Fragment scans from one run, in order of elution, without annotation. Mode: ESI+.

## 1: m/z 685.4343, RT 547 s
685.435	100
661.777	15
648.629	15
626.579	16
550.039	15
547.469	41
435.353	15
327.223	15
311.258	14
233.172	16
184.077	17
158.125	15
134.095	16
117.089	15

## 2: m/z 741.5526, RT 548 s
741.549	9
739.684	4
683.479	6
682.480	18
603.546	10
602.534	5
601.514	4
559.489	7
558.484	9
455.319	5
382.300	27
381.296	100
165.161	4
133.112	4

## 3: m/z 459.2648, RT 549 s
457.321	14
404.206	31
403.200	48
349.160	12
348.143	38
347.191	12
347.139	100
324.258	12
292.082	22
291.077	100
290.202	11
257.113	12
210.069	10
197.033	15

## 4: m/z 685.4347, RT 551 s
685.434	100
683.449	17
655.302	18
547.468	44
542.479	16
467.364	16
327.231	31
291.212	16
281.137	17
233.179	18
219.200	17
184.072	18
175.136	25
89.062	23

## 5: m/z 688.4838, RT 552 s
688.486	40
686.495	30
686.438	72
685.425	100
549.487	43
548.482	24
547.477	70
447.289	27
381.296	42
274.972	22
233.171	50
204.153	22
184.074	54
175.131	27

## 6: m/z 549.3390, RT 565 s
549.341	24
491.332	13
439.232	32
411.384	26
325.082	12
282.278	28
278.279	12
265.273	17
264.268	100
252.268	24
185.080	36
167.072	24
139.074	21
121.099	16

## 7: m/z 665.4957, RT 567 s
665.500	100
608.381	16
607.393	18
605.439	25
551.331	18
497.274	15
495.258	22
444.312	15
353.236	16
313.271	16
264.266	31
252.266	21
230.153	19
126.102	16

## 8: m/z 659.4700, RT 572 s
659.468	100
657.520	16
656.490	16
656.447	16
551.325	17
366.235	18
295.225	16
285.103	16
276.167	20
267.085	31
264.269	22
189.112	16
144.078	19
87.045	19

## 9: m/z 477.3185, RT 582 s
477.317	100
475.380	25
417.297	20
365.193	23
306.173	22
304.132	15
234.112	20
171.067	32
155.071	25
153.055	47
135.045	20
125.059	38
109.063	15
93.072	15

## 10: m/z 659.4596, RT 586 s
659.463	100
601.440	16
600.443	26
599.438	43
577.455	21
466.327	16
465.332	27
381.272	18
354.208	14
333.140	14
280.264	13
269.158	24
264.266	15
260.164	24

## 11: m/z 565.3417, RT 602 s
565.340	48
425.401	63
394.394	23
327.338	25
311.309	16
310.307	100
309.324	20
299.304	25
288.192	20
283.284	39
282.282	45
121.068	17
99.082	16
95.083	15

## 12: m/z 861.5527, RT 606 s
731.414	16
693.365	13
675.356	13
637.301	20
619.289	18
582.239	15
581.237	31
563.225	25
528.304	24
527.300	79
472.239	26
471.237	71
416.176	21
415.176	100

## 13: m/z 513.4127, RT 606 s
513.413	100
401.229	9
367.343	5
336.804	5
285.813	5
285.286	5
256.262	5
235.022	5
231.123	6
213.079	9
195.107	7
133.089	5
121.063	5
97.000	6

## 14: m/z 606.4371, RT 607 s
604.405	28
603.404	27
546.414	24
435.299	36
434.288	21
388.274	18
323.165	44
322.165	100
304.190	18
304.151	42
276.210	18
276.159	62
216.135	24
190.895	16

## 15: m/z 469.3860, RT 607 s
469.386	100
440.361	3
440.297	6
423.285	3
288.255	3
275.091	3
267.284	4
227.199	3
212.169	3
210.092	3
204.099	3
184.174	3
133.082	3
97.105	4

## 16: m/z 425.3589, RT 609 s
425.360	100
422.373	6
408.316	6
363.027	5
353.265	5
353.205	10
327.829	5
280.068	5
238.260	8
231.113	6
187.145	6
172.075	6
165.081	6
95.084	7

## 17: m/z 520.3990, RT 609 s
520.392	42
502.326	21
501.322	29
500.321	55
408.282	15
351.304	13
296.150	16
278.139	14
251.153	13
250.141	100
212.035	23
209.112	14
190.124	13
180.046	14

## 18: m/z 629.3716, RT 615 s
629.373	100
627.482	13
627.446	14
600.444	13
468.353	12
465.260	13
289.214	13
279.177	15
205.091	15
137.095	13
116.924	14
109.087	12
89.062	13
88.050	13

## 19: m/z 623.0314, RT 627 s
623.030	83
620.583	18
620.370	24
619.360	24
541.002	26
540.003	100
478.991	18
477.991	31
475.993	24
455.985	21
415.970	16
393.972	25
311.951	15
264.267	15

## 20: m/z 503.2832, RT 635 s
503.279	100
501.367	15
482.958	16
462.375	15
449.347	15
416.994	15
270.236	15
217.122	14
186.053	16
174.060	17
159.121	14
147.062	14
133.103	15
107.109	14

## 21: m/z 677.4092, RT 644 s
677.402	100
675.652	18
675.523	19
664.479	18
637.589	17
510.316	16
394.319	19
295.280	16
264.272	20
239.240	16
231.213	17
141.163	21
117.090	17
91.928	18

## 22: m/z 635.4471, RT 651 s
635.442	86
633.437	100
632.432	20
523.324	36
521.315	50
461.863	16
405.321	18
264.270	83
254.147	17
250.250	17
247.133	16
238.251	17
196.091	18
183.110	17

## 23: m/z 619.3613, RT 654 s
619.362	100
617.577	17
558.010	20
540.006	36
477.988	22
475.991	22
416.957	15
394.003	24
308.116	14
192.061	14
167.936	14
131.961	14
116.025	14
105.983	14

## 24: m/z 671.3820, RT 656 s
671.385	100
669.534	11
669.387	11
668.410	13
651.660	11
622.059	14
595.914	11
443.382	12
313.194	12
304.148	13
263.198	18
211.208	11
118.098	10
98.920	10

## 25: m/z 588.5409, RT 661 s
588.538	100
586.563	19
489.390	17
462.428	22
423.303	28
397.382	26
335.182	20
311.290	19
295.271	18
283.262	17
242.285	18
238.114	22
164.095	21
59.905	18

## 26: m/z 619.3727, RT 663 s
619.368	65
617.581	22
616.490	17
541.018	24
540.012	100
477.996	36
435.271	16
334.279	16
316.941	17
302.349	17
289.944	23
260.166	18
232.921	19
126.126	18

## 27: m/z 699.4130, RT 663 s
699.414	100
697.475	2
598.479	2
591.927	2
388.279	2
319.323	2
315.202	2
268.103	2
264.263	4
256.259	2
184.073	8
117.092	2
115.110	2
113.057	2

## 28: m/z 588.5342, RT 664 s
588.539	100
545.015	18
513.361	18
458.302	15
417.217	17
344.267	22
309.297	17
264.271	20
193.055	15
171.052	25
163.080	19
131.049	15
117.087	20
115.072	16

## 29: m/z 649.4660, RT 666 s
649.463	100
647.445	36
646.626	11
537.336	16
535.322	14
481.384	9
365.196	10
294.130	14
282.276	12
282.134	9
264.306	9
264.271	27
213.076	16
121.068	13

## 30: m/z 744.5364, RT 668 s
744.539	100
742.551	32
688.516	20
684.505	21
606.549	17
605.549	22
604.536	17
537.501	17
532.521	15
437.297	17
308.141	20
184.082	17
169.160	16
135.117	16

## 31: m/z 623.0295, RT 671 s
623.035	100
621.403	20
620.450	20
540.006	71
477.989	34
475.994	31
455.982	32
415.997	16
395.966	17
373.963	25
331.949	29
265.275	20
262.252	17
204.974	17

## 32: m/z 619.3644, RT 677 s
619.360	100
617.399	16
616.582	25
573.355	45
540.005	86
477.990	25
475.989	30
415.973	21
393.966	30
264.268	23
262.249	22
221.124	16
206.973	16
105.068	16

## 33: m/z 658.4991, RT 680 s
658.504	100
656.484	52
588.534	14
547.382	11
546.378	16
545.364	18
490.330	12
434.241	16
432.233	16
416.243	12
353.254	12
226.088	11
137.130	13
133.087	12

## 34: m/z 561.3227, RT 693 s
561.323	48
559.515	34
559.384	50
530.101	14
515.318	17
337.167	14
310.311	18
282.275	37
264.269	100
262.256	13
259.006	13
253.273	16
252.267	17
232.033	17

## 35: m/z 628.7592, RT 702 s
626.476	15
587.442	36
586.439	100
530.384	18
496.323	12
261.042	13
215.144	15
196.139	14
186.121	31
157.122	13
126.956	12
125.131	14
117.089	14
97.064	13

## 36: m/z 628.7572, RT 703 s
625.182	10
587.444	43
586.437	100
530.377	28
474.311	20
313.268	16
289.255	9
229.140	13
205.197	10
201.128	15
199.174	15
186.127	10
176.149	10
175.138	9

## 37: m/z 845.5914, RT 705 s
780.555	16
683.480	6
608.420	7
474.339	6
262.181	7
261.165	23
260.163	100
259.156	7
258.152	8
255.985	6
230.268	9
205.128	7
146.980	7
145.087	6

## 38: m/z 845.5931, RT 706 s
780.567	17
721.587	15
517.250	15
511.030	15
330.206	18
319.215	15
261.169	24
260.166	100
258.145	20
244.791	17
214.055	18
184.074	16
176.997	19
117.094	17

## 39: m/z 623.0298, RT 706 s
623.030	100
620.617	21
620.373	34
565.332	14
554.968	13
478.900	13
457.218	14
309.245	14
302.203	15
298.266	13
264.269	23
236.151	14
229.144	14
227.145	14

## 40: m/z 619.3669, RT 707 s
619.367	100
617.581	22
558.016	22
541.013	34
540.006	32
530.370	24
518.418	21
477.991	49
411.971	41
406.327	22
393.991	41
247.198	26
183.057	23
170.972	26

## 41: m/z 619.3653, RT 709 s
619.367	100
617.607	58
617.456	88
616.592	77
599.593	58
573.444	82
573.356	69
558.016	70
541.004	71
539.998	77
477.983	76
455.984	89
157.099	74
153.916	63

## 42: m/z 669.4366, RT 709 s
669.439	100
613.591	11
586.443	14
571.955	10
529.269	10
414.275	10
410.251	10
305.172	12
281.104	10
261.167	13
185.098	9
173.152	10
171.136	9
145.085	10

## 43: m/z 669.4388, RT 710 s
669.441	100
667.470	9
592.355	11
539.456	9
503.290	10
500.382	9
414.230	10
381.357	9
304.252	9
267.082	10
221.086	12
144.050	9
132.096	8
86.095	9

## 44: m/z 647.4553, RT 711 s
609.422	43
608.419	100
592.389	16
591.399	35
576.493	19
537.343	19
536.348	16
535.333	53
519.246	15
324.029	14
273.198	14
264.278	16
205.108	14
142.131	14

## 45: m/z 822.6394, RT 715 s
822.630	100
820.698	14
820.540	24
805.136	17
783.961	17
726.818	14
701.595	14
449.261	17
416.036	20
371.285	14
341.208	16
225.046	14
215.152	14
117.094	21

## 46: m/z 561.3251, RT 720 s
561.322	100
559.516	62
559.383	29
520.452	16
515.320	27
512.528	13
474.270	12
327.329	15
325.321	26
310.308	19
308.295	18
299.317	24
283.255	17
276.154	13

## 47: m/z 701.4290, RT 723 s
701.427	100
699.578	15
631.612	16
561.005	11
525.241	16
419.228	13
417.232	12
411.934	13
321.243	11
319.230	14
237.227	12
184.072	94
131.064	13
87.045	13

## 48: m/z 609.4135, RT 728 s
609.418	100
607.322	41
551.424	46
481.291	42
479.275	40
389.243	55
332.971	48
327.223	43
309.307	47
283.248	43
282.272	75
251.168	42
200.125	52
177.158	39

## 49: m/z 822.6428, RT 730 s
822.643	100
820.553	15
761.485	15
462.290	15
313.278	13
283.262	12
263.295	21
260.172	15
230.139	17
229.142	22
195.004	13
192.007	12
186.125	21
167.980	14

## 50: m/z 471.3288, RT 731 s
471.330	100
469.375	10
427.309	9
353.230	9
334.804	11
319.161	12
287.178	10
254.079	11
234.975	11
219.043	11
160.094	9
149.133	12
139.128	10
138.910	11

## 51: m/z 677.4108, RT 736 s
677.408	100
675.431	15
632.397	12
609.496	14
511.260	16
394.043	12
372.946	15
292.298	22
289.292	12
269.247	15
260.156	12
229.117	14
115.076	12
97.101	16

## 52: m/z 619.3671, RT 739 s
619.367	100
617.406	17
583.464	17
540.007	36
520.540	18
511.258	25
476.004	17
457.974	23
455.991	20
413.984	28
372.082	18
312.943	16
284.235	26
186.974	17

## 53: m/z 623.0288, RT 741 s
623.034	98
621.422	67
621.353	77
620.577	54
620.445	65
620.370	62
619.501	65
619.361	100
567.303	59
540.006	60
525.010	58
157.144	66
123.115	55
117.092	65

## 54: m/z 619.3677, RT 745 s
619.366	100
617.523	25
617.465	40
617.397	41
584.225	33
573.350	38
559.286	24
540.000	73
477.985	31
415.970	25
349.964	24
196.986	23
186.961	23
176.139	24

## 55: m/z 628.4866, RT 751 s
625.627	13
625.544	14
625.465	14
609.451	14
562.500	21
561.553	29
561.501	35
560.604	17
560.502	100
560.324	14
511.426	12
437.238	15
264.268	17
50.074	13

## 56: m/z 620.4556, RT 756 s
618.596	37
561.506	35
560.497	100
558.021	19
540.011	43
526.701	17
478.004	17
373.954	18
283.331	16
265.279	18
167.020	17
135.112	17
123.994	17
82.942	17

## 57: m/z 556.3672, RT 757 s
554.479	70
554.448	74
530.851	67
439.310	64
384.972	77
319.827	72
238.948	83
229.240	81
191.178	80
177.110	71
133.091	88
121.100	88
115.087	100
87.043	100

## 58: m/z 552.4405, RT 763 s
550.627	33
518.491	7
462.466	6
300.062	6
296.282	6
289.242	7
289.201	48
288.236	8
288.195	100
270.185	6
237.869	7
221.847	7
205.106	7
115.965	9

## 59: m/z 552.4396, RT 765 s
550.625	34
395.327	5
298.311	5
290.202	8
289.199	21
288.194	100
288.036	5
284.293	5
254.249	6
242.285	5
162.055	9
159.061	6
140.084	5
99.879	6

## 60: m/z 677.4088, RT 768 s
677.411	49
664.456	14
663.453	56
608.393	13
607.390	100
570.558	14
552.334	37
551.329	87
537.384	17
496.268	24
495.267	75
269.263	18
261.029	15
117.092	14

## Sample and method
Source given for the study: Homo sapiens
Acquired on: maXis
Study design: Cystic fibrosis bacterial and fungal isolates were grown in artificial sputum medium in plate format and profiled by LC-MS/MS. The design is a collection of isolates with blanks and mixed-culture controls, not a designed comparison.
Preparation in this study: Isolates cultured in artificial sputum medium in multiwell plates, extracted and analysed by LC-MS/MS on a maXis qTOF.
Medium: artificial sputum medium
Material: culture
Dataset: CF Strains ASM Media
MassIVE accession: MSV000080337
